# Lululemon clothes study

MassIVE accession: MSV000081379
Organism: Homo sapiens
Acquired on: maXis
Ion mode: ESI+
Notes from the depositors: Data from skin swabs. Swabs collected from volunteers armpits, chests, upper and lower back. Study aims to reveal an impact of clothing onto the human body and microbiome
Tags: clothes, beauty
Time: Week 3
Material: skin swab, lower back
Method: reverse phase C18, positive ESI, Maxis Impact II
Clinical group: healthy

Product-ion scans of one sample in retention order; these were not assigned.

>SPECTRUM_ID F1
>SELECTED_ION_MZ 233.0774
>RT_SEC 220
Product m/z,Intensity
233.078,100
213.194,18
139.075,20
109.019,17
79.058,14

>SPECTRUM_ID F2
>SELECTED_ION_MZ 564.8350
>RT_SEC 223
Product m/z,Intensity
564.829,64
563.272,39
562.363,40
556.832,60
512.290,40
340.864,38
177.110,47
133.087,47
103.076,100
89.061,68

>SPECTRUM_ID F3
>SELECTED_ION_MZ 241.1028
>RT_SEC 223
Product m/z,Intensity
241.104,100
225.151,25
223.130,16
209.157,16
200.206,16
198.087,22
193.085,27
184.085,29
165.091,17
135.077,20

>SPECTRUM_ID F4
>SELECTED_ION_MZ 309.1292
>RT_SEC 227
Product m/z,Intensity
309.131,100
307.145,16
299.094,16
293.205,21
293.015,17
196.094,19
165.089,16
163.099,20
159.118,16
93.071,19

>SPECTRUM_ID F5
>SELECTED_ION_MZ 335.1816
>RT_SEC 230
Product m/z,Intensity
335.183,100
333.667,17
326.234,20
318.923,20
277.143,20
245.115,16
221.150,16
197.046,19
165.109,14
143.108,21

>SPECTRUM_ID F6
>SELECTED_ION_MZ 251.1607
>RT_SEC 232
Product m/z,Intensity
251.158,100
241.100,18
234.952,10
233.136,10
233.060,8
232.984,17
207.134,9
175.113,11
167.114,13
161.131,14

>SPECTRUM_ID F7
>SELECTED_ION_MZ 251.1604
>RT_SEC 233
Product m/z,Intensity
251.160,100
233.147,15
233.084,10
210.932,7
191.064,16
175.110,10

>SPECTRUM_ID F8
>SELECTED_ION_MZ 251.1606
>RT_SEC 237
Product m/z,Intensity
251.161,100
233.145,22
232.073,15
169.128,22
163.109,26
147.049,8

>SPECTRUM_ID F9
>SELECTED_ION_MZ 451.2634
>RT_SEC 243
Product m/z,Intensity
451.268,100
449.248,22
432.138,14
393.221,16
285.116,12
252.073,12
217.107,17
209.078,14
181.074,15
179.072,12

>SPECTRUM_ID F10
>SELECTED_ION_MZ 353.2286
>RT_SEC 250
Product m/z,Intensity
353.230,100
351.206,20
351.158,13
336.145,15
284.178,15
275.071,13
273.178,13
223.135,13
181.063,14
180.113,13

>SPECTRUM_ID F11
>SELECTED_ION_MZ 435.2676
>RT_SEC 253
Product m/z,Intensity
435.269,100
421.218,30
417.248,29
400.261,29
377.234,44
282.028,28
250.142,27
233.079,27
167.060,33
145.066,26

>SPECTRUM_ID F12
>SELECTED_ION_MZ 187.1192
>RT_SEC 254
Product m/z,Intensity
187.118,100
168.089,17
161.132,28
144.044,29
142.994,16

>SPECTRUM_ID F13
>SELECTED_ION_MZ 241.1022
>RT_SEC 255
Product m/z,Intensity
241.104,100
223.195,24
223.156,27
222.149,20
210.105,23
187.096,26
165.957,5
137.126,16
118.096,10
105.037,16

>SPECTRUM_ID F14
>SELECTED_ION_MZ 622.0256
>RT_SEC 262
Product m/z,Intensity
622.028,100
619.381,50
619.340,24
351.141,27
301.157,27
295.153,25
227.053,23
226.978,23
193.049,25
121.062,23

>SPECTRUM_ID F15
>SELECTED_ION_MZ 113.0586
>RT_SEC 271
Product m/z,Intensity
113.061,100
110.013,15

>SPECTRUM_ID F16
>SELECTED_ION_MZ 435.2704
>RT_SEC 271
Product m/z,Intensity
435.269,100
433.278,15
433.230,19
314.139,17
265.082,17
229.152,15
228.128,15
137.098,15
127.077,15
99.100,15

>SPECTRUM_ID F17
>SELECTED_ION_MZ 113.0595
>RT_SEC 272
Product m/z,Intensity
113.060,100
108.896,8

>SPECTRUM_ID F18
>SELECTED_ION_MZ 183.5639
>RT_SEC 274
Product m/z,Intensity
181.062,38
181.037,100
179.019,62
173.060,82
172.059,81
165.086,47
163.028,35
160.994,35
137.095,30
124.989,61

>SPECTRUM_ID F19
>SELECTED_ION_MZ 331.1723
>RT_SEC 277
Product m/z,Intensity
329.204,14
279.221,9
245.140,9
242.242,9
240.232,11
149.060,10
136.055,8
114.068,10
113.082,19
113.060,100

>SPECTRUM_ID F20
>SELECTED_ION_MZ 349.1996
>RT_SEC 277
Product m/z,Intensity
335.149,8
332.184,5
320.190,5
191.067,5
181.055,5
157.089,5
147.039,4
127.068,5
114.065,8
113.060,100

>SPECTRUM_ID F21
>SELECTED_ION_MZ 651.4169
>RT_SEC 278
Product m/z,Intensity
649.351,21
631.317,18
445.236,28
393.223,19
366.278,35
365.277,100
307.267,22
263.212,18
240.232,31
233.082,17

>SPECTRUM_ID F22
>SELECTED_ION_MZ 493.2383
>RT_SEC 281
Product m/z,Intensity
493.240,100
459.297,20
350.122,18
342.211,20
329.106,24
305.138,28
280.091,19
277.089,18
251.068,20
211.097,20

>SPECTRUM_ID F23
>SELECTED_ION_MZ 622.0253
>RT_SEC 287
Product m/z,Intensity
622.028,100
619.374,36
595.917,19
496.236,16
404.146,17
399.149,20
382.150,19
329.956,16
206.962,17
179.104,18

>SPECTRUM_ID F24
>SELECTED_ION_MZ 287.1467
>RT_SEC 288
Product m/z,Intensity
282.787,17
269.318,17
234.190,18
215.109,17
213.157,16
165.132,21
114.067,17
113.060,100
113.018,17
111.090,21

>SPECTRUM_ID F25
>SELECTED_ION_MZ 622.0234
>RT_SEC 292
Product m/z,Intensity
622.028,100
619.373,32
619.248,32
587.170,30
585.766,30
569.798,31
397.079,33
296.935,30
177.095,31
155.112,30

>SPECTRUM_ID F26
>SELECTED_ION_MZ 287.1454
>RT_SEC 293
Product m/z,Intensity
285.289,24
274.117,22
268.870,21
263.975,21
252.167,17
251.200,21
240.241,26
173.121,19
114.064,17
113.060,100

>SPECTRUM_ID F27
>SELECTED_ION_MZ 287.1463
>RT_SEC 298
Product m/z,Intensity
278.041,23
276.111,35
270.220,19
253.189,31
249.149,24
240.228,30
168.119,23
135.042,20
114.068,21
113.060,100

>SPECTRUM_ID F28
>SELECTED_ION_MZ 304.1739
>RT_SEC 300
Product m/z,Intensity
288.212,16
287.205,40
287.117,17
268.263,17
217.061,16
190.072,24
151.115,16
117.072,20
113.060,100
111.123,15

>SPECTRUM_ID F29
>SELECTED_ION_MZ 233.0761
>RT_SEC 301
Product m/z,Intensity
233.075,100
231.252,10
201.049,9
193.002,11
189.148,21
174.153,23
161.076,14

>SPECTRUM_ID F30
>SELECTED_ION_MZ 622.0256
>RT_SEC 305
Product m/z,Intensity
622.022,100
619.328,28
331.959,25
309.220,25
284.161,25
217.184,23
211.085,30
197.055,23
188.002,23
89.061,22

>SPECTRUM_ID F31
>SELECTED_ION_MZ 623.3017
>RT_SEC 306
Product m/z,Intensity
623.302,100
621.370,37
621.312,27
509.273,27
478.976,28
438.198,35
435.198,51
299.055,31
290.080,27
207.097,27

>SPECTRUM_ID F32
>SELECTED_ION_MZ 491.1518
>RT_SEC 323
Product m/z,Intensity
476.118,8
475.108,19
389.096,11
371.082,12
345.066,8
335.101,10
334.097,100
160.993,11
149.061,16
105.035,12

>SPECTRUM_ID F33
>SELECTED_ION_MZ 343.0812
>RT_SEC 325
Product m/z,Intensity
285.028,34
283.030,43
238.995,24
237.978,19
227.127,20
208.981,31
194.973,19
150.064,27
149.061,82
105.034,100

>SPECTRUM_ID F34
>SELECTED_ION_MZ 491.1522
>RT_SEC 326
Product m/z,Intensity
475.996,7
475.105,37
389.098,9
371.080,25
334.096,100
285.063,9
249.040,8
160.990,8
149.058,26
105.033,25

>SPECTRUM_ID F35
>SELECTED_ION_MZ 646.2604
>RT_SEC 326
Product m/z,Intensity
338.110,5
337.145,6
337.105,100
333.153,7
332.151,11
316.125,15
315.123,68
217.088,5
150.064,29
149.060,93

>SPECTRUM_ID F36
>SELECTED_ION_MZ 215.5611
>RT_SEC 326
Product m/z,Intensity
207.060,27
204.056,26
197.011,30
196.981,22
195.052,30
186.047,27
178.982,24
128.110,25
105.035,100
83.020,22

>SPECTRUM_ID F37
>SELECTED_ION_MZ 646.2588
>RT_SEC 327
Product m/z,Intensity
457.288,21
405.035,23
394.112,20
337.105,100
333.227,21
315.121,59
297.797,21
210.158,23
150.066,19
149.061,89

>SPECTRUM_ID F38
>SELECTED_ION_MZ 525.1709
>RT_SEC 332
Product m/z,Intensity
525.173,100
378.290,20
372.229,17
324.254,16
319.306,16
291.200,20
264.211,16
237.146,21
231.188,19
95.074,19

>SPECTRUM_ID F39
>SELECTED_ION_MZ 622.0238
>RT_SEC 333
Product m/z,Intensity
622.033,100
620.375,35
619.311,34
478.001,35
465.238,43
349.965,28
335.220,33
274.932,30
133.082,32
111.119,33

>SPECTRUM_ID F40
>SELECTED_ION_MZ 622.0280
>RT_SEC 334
Product m/z,Intensity
622.027,100
619.393,27
583.295,26
394.100,29
312.060,24
305.144,27
271.095,24
171.096,24
122.107,30
97.102,30

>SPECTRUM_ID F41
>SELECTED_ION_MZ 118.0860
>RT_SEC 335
Product m/z,Intensity
118.086,100
101.002,30

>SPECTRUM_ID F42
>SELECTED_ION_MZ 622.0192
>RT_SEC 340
Product m/z,Intensity
619.382,74
588.438,92
479.298,74
370.233,80
312.130,82
292.926,100
287.950,77
267.128,80
248.936,80
177.095,90

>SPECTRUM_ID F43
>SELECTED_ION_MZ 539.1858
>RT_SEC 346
Product m/z,Intensity
539.189,100
509.239,12
378.860,11
322.214,11
267.167,17
204.068,12
181.101,11
169.102,11
150.069,12
90.057,14

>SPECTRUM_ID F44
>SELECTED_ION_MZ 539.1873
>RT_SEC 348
Product m/z,Intensity
539.188,100
468.703,13
435.262,9
337.253,12
314.161,12
275.233,8
273.195,9
272.195,8
211.094,9
111.045,9

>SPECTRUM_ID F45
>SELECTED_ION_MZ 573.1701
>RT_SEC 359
Product m/z,Intensity
573.172,100
502.751,14
465.182,13
360.236,15
308.132,12
289.192,13
275.123,12
273.118,18
193.120,13
175.118,15

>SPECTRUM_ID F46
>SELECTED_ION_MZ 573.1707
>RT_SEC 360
Product m/z,Intensity
573.173,100
537.395,9
366.187,7
345.239,8
342.101,7
255.139,8
241.146,8
233.079,8
195.093,8
189.159,8

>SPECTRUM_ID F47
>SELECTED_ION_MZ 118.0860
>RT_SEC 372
Product m/z,Intensity
118.086,100
116.958,17

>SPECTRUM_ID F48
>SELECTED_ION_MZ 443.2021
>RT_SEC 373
Product m/z,Intensity
443.205,100
419.179,8
397.686,9
329.319,8
323.247,8
295.228,8
283.172,11
277.009,8
188.149,9
99.084,10

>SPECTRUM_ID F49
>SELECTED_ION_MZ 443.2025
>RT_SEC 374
Product m/z,Intensity
443.205,100
425.302,13
423.173,15
420.686,13
419.184,18
363.307,46
269.187,20
239.119,15
142.940,15
123.073,13

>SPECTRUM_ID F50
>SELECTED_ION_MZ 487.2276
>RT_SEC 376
Product m/z,Intensity
487.232,100
485.362,9
485.300,10
469.352,13
469.307,10
331.173,9
291.279,11
233.118,10
213.110,10
133.087,10

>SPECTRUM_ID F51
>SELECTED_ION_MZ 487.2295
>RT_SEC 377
Product m/z,Intensity
487.234,100
485.282,13
471.354,14
408.313,15
327.256,18
249.185,19
217.146,17
215.138,15
191.034,14
160.959,13

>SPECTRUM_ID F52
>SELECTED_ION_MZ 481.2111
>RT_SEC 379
Product m/z,Intensity
481.213,100
479.331,24
443.267,27
399.328,27
386.288,25
357.238,34
332.159,25
251.179,27
243.166,25
99.047,27

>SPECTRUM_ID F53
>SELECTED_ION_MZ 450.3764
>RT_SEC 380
Product m/z,Intensity
435.328,20
434.041,25
433.365,19
421.270,23
364.277,20
262.044,19
257.256,22
145.123,100
125.098,20
83.080,22

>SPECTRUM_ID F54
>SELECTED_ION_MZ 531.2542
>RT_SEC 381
Product m/z,Intensity
531.257,100
529.326,15
471.306,11
451.298,14
443.803,9
283.177,15
266.225,13
229.167,11
189.115,9
93.075,11

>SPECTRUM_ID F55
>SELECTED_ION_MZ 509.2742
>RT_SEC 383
Product m/z,Intensity
506.267,10
501.859,11
460.495,12
430.321,40
429.318,100
385.289,17
377.240,13
332.166,10
283.205,12
199.094,11

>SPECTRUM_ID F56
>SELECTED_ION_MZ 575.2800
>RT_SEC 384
Product m/z,Intensity
575.284,100
573.339,6
495.392,9
472.335,8
467.711,6
455.329,14
435.257,6
337.109,7
257.243,6
177.111,6

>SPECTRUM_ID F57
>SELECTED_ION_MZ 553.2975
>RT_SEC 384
Product m/z,Intensity
551.347,7
548.284,7
475.353,12
474.346,39
473.344,100
452.382,9
352.720,7
337.109,7
171.122,7
107.083,7

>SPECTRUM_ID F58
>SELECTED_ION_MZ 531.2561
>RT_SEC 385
Product m/z,Intensity
531.252,100
529.350,40
493.321,23
463.329,29
451.365,37
321.202,27
306.171,21
284.185,26
283.168,21
133.093,31

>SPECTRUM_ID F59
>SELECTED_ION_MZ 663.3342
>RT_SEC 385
Product m/z,Intensity
663.335,100
661.361,6
544.387,8
543.387,19
513.156,5
477.326,6
371.166,6
369.185,6
239.091,5
195.057,5

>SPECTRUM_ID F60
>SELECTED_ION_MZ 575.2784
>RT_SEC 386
Product m/z,Intensity
575.280,100
573.404,9
495.380,12
483.266,9
193.090,9
151.036,11
131.066,8
127.075,11
111.115,10
83.013,8

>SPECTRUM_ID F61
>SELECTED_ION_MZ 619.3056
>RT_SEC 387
Product m/z,Intensity
619.310,100
587.131,3
539.413,8
499.360,20
407.268,4
405.268,4
394.879,3
337.117,4
213.217,3
195.062,5

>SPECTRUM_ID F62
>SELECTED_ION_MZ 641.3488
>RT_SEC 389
Product m/z,Intensity
639.415,26
562.399,41
561.399,100
561.018,12
482.316,14
417.253,15
257.122,14
221.111,12
215.088,13
211.088,12

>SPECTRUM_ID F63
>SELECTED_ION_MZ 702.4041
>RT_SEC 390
Product m/z,Intensity
642.894,16
606.427,51
606.318,10
605.423,100
386.158,9
365.163,9
361.855,10
269.828,10
177.124,14
123.112,9

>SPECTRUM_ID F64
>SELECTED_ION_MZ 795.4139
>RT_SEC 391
Product m/z,Intensity
795.416,100
675.453,34
663.325,19
543.350,17
539.404,17
487.227,24
432.080,20
339.162,22
327.197,17
325.244,17

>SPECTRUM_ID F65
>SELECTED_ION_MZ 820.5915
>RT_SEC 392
Product m/z,Intensity
820.602,100
803.583,19
738.513,18
737.502,30
534.320,18
269.066,20
261.109,22
184.077,18
177.112,31
133.088,19

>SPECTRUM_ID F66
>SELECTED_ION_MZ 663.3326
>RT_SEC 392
Product m/z,Intensity
663.335,100
630.813,10
543.377,32
499.360,10
475.214,10
309.123,11
286.260,11
261.109,10
257.128,9
225.163,11

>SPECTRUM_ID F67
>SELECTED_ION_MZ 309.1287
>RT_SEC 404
Product m/z,Intensity
309.128,100
307.220,11
291.278,11
286.849,10
274.192,12
266.904,10
249.184,11
171.010,16
139.990,10
135.000,11

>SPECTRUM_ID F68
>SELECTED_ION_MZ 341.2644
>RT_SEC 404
Product m/z,Intensity
341.261,100
338.701,8
323.250,14
322.881,15
283.202,23
277.213,16
240.225,15
105.020,8

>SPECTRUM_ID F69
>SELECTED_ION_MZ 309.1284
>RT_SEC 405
Product m/z,Intensity
309.130,100
307.168,12
307.032,8
291.276,11
290.894,11
289.951,12
249.795,6
221.185,17
218.860,21

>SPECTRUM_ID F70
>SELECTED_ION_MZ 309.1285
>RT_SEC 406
Product m/z,Intensity
309.131,100
307.025,8
293.342,9
291.024,9
290.895,14
288.069,8
274.833,20
163.150,13
155.946,12

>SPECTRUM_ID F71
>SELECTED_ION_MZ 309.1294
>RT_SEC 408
Product m/z,Intensity
309.129,100
307.224,5
307.193,7
306.132,2
267.210,8
258.916,8
207.194,9
133.098,9
111.102,9

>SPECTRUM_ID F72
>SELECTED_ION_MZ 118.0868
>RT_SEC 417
Product m/z,Intensity
118.088,100

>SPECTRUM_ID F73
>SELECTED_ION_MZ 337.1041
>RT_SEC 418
Product m/z,Intensity
337.104,100
335.263,12
335.187,21
308.745,17
294.196,13
280.174,14
263.206,21
217.138,14
179.107,11
154.104,14

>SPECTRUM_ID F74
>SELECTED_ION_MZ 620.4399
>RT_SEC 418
Product m/z,Intensity
620.443,100
581.082,27
519.996,23
455.302,28
330.720,23
311.959,31
295.129,25
293.206,32
274.926,23
199.896,23

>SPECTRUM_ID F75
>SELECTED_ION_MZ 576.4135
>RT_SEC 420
Product m/z,Intensity
576.414,100
461.239,30
445.294,18
431.708,19
390.790,24
311.251,18
280.057,20
230.910,17
214.998,20
178.923,40

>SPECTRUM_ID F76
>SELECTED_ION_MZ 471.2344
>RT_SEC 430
Product m/z,Intensity
471.232,100
456.899,30
454.166,27
448.181,26
391.345,57
378.847,26
266.878,28
195.121,25
163.170,29
133.084,36

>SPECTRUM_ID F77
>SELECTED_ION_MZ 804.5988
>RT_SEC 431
Product m/z,Intensity
804.600,100
803.080,28
787.572,17
556.663,21
471.236,20
397.249,17
309.189,20
287.721,21
184.071,21
174.994,17

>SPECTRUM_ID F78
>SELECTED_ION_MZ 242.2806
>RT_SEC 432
Product m/z,Intensity
242.280,100
227.199,18
226.893,16
189.126,34
105.031,20

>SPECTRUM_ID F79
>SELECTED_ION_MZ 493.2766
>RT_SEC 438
Product m/z,Intensity
493.273,40
479.391,26
425.766,19
414.391,16
414.329,37
413.321,100
367.255,17
329.319,18
283.186,16
185.984,18

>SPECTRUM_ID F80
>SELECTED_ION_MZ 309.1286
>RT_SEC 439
Product m/z,Intensity
309.131,100
307.256,10
294.999,14
277.212,9
246.927,7
218.837,9
149.095,15

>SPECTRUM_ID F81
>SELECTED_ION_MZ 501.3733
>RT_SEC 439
Product m/z,Intensity
501.376,100
498.297,3
480.369,2
450.512,4
405.208,2
326.230,2
320.101,2
285.177,2
277.852,3
217.085,3

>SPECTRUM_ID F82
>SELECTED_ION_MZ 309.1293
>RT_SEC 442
Product m/z,Intensity
309.126,100
307.262,7
288.078,10
285.024,8
255.123,9
229.172,6
219.875,7
219.013,2
218.866,9

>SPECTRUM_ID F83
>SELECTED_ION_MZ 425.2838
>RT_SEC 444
Product m/z,Intensity
425.283,100
405.291,17
374.800,12
371.676,14
324.329,9
315.110,11
251.955,10
231.027,10
184.891,24
151.095,17

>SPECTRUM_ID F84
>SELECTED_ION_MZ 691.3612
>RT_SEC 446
Product m/z,Intensity
691.370,100
624.636,9
590.419,9
572.420,13
571.426,12
571.414,10
406.315,9
287.151,9
284.914,8
283.088,12

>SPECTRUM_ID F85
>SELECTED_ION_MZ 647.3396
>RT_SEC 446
Product m/z,Intensity
647.342,100
645.397,16
567.400,15
543.386,16
527.389,18
321.235,15
265.102,17
247.124,20
115.965,15
111.119,20

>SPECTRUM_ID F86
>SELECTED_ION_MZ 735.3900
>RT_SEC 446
Product m/z,Intensity
735.393,100
711.689,14
620.011,11
616.439,11
615.443,36
548.173,11
523.361,14
502.712,11
435.282,11
260.042,13

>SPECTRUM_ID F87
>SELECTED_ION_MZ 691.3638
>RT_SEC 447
Product m/z,Intensity
691.363,100
689.503,9
646.979,7
591.425,8
580.566,7
572.423,7
571.406,17
477.330,7
219.119,8
163.975,8

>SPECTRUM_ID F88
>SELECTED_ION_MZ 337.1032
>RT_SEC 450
Product m/z,Intensity
337.102,100
335.254,17
327.035,14
293.034,16
165.160,15

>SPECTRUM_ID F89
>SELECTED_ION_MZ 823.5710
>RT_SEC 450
Product m/z,Intensity
823.566,100
820.982,16
802.587,18
743.621,16
723.491,16
722.496,14
705.495,16
648.403,14
561.276,19
233.111,14

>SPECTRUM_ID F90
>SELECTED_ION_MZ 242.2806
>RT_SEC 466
Product m/z,Intensity
242.281,100
230.773,5
209.154,18
207.140,14
201.184,25
192.145,5
181.122,22
181.055,19
158.102,24
141.168,18

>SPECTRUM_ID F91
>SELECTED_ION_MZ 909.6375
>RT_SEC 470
Product m/z,Intensity
909.645,100
809.562,12
805.431,14
760.758,16
708.458,14
590.079,12
561.963,15
399.086,15
236.150,17
173.153,15

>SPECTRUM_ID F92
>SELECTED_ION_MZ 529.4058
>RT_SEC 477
Product m/z,Intensity
529.411,100
463.905,22
450.378,25
449.377,41
421.737,23
285.826,31
240.143,21
183.206,22
177.117,24
160.980,19

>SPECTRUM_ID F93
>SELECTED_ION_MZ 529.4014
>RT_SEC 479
Product m/z,Intensity
529.406,100
527.340,12
514.374,14
467.823,11
449.390,21
405.158,16
297.277,12
288.197,12
262.833,11
233.078,15

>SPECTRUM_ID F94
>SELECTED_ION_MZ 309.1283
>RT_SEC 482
Product m/z,Intensity
309.131,100
264.292,10
220.874,11
151.075,9
125.114,9
125.067,4

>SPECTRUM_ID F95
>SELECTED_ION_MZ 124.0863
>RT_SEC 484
Product m/z,Intensity
124.111,20
124.085,100
124.040,13
123.090,16
123.046,19

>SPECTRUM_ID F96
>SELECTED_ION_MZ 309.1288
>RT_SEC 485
Product m/z,Intensity
309.129,100
262.905,7
257.227,9
249.163,6
249.002,9
230.139,9
218.863,23
168.869,11

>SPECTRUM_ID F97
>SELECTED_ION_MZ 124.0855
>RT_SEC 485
Product m/z,Intensity
124.085,100
124.035,20
123.105,34
123.046,21

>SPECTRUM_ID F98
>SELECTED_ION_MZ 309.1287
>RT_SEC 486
Product m/z,Intensity
309.127,100
307.150,11
293.270,9
282.836,8
272.884,9
259.865,8
242.853,13
210.879,13

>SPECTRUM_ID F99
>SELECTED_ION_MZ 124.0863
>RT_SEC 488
Product m/z,Intensity
124.087,100
124.036,20
123.091,29

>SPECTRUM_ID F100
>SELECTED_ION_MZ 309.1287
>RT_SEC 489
Product m/z,Intensity
309.131,100
291.196,10
254.860,8
248.876,10
243.817,11
236.880,12
211.158,10
162.893,9
157.122,12
119.919,12

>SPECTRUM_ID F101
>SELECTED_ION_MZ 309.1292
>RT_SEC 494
Product m/z,Intensity
309.130,100
273.181,8
260.868,8
259.862,7
239.180,6
143.068,9

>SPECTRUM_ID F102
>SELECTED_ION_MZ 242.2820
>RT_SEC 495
Product m/z,Intensity
242.284,100
223.073,16

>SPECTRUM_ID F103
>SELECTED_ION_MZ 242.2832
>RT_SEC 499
Product m/z,Intensity
242.281,100
207.140,26
185.121,9
151.002,17

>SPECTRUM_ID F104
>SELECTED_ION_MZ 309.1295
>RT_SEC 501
Product m/z,Intensity
309.133,100
292.207,17
290.871,32
248.880,16
171.013,21
164.082,5

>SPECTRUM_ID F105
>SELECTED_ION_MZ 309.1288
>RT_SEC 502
Product m/z,Intensity
309.131,100
307.144,8
285.896,10
282.837,15
259.856,12
249.870,11
224.076,10
162.906,12
109.088,17

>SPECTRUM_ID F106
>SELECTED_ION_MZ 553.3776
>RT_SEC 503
Product m/z,Intensity
553.380,100
551.630,42
551.404,15
550.630,44
540.501,16
487.331,16
337.095,16
298.345,26
173.149,39
99.078,21

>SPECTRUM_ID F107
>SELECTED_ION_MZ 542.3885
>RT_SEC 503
Product m/z,Intensity
368.282,24
292.217,27
231.198,24
175.131,39
174.159,61
173.153,100
117.089,28
115.113,31
101.089,23
99.078,28

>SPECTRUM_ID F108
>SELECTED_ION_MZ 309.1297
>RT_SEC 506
Product m/z,Intensity
309.131,100
290.847,5
241.211,9
217.193,7

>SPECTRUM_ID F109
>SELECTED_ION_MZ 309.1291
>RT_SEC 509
Product m/z,Intensity
309.130,100
307.151,4
290.935,10
259.798,9
218.869,10
213.112,12
165.839,14

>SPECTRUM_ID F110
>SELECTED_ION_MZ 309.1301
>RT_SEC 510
Product m/z,Intensity
309.129,100
307.209,6
306.132,7
290.833,16
223.087,11
202.877,20
162.913,16

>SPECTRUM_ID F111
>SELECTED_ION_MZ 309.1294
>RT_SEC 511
Product m/z,Intensity
309.131,100
307.161,7
291.169,14
267.894,10
155.913,3
135.971,14

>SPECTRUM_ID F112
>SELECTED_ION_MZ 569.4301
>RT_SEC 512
Product m/z,Intensity
300.307,16
249.205,22
233.177,39
192.161,16
175.130,37
173.152,100
117.093,38
115.111,36
115.081,25
81.030,23

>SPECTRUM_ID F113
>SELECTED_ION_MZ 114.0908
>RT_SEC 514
Product m/z,Intensity
114.520,25
114.092,100

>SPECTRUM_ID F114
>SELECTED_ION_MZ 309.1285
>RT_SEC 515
Product m/z,Intensity
309.131,100
272.882,8
249.156,6
213.986,7
193.148,8

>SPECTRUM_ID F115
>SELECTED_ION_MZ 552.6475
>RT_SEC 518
Product m/z,Intensity
551.011,14
550.629,100
536.997,14
471.994,12
329.200,12
293.107,11
279.281,11
188.942,16
171.130,13
155.000,11

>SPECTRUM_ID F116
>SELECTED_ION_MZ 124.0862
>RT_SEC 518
Product m/z,Intensity
124.088,100
124.045,14
123.096,17

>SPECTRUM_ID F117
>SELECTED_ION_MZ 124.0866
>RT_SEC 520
Product m/z,Intensity
124.087,100
124.056,17
123.099,13
123.084,16

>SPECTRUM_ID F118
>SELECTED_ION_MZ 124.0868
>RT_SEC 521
Product m/z,Intensity
124.144,6
124.087,100
123.090,15
123.048,7
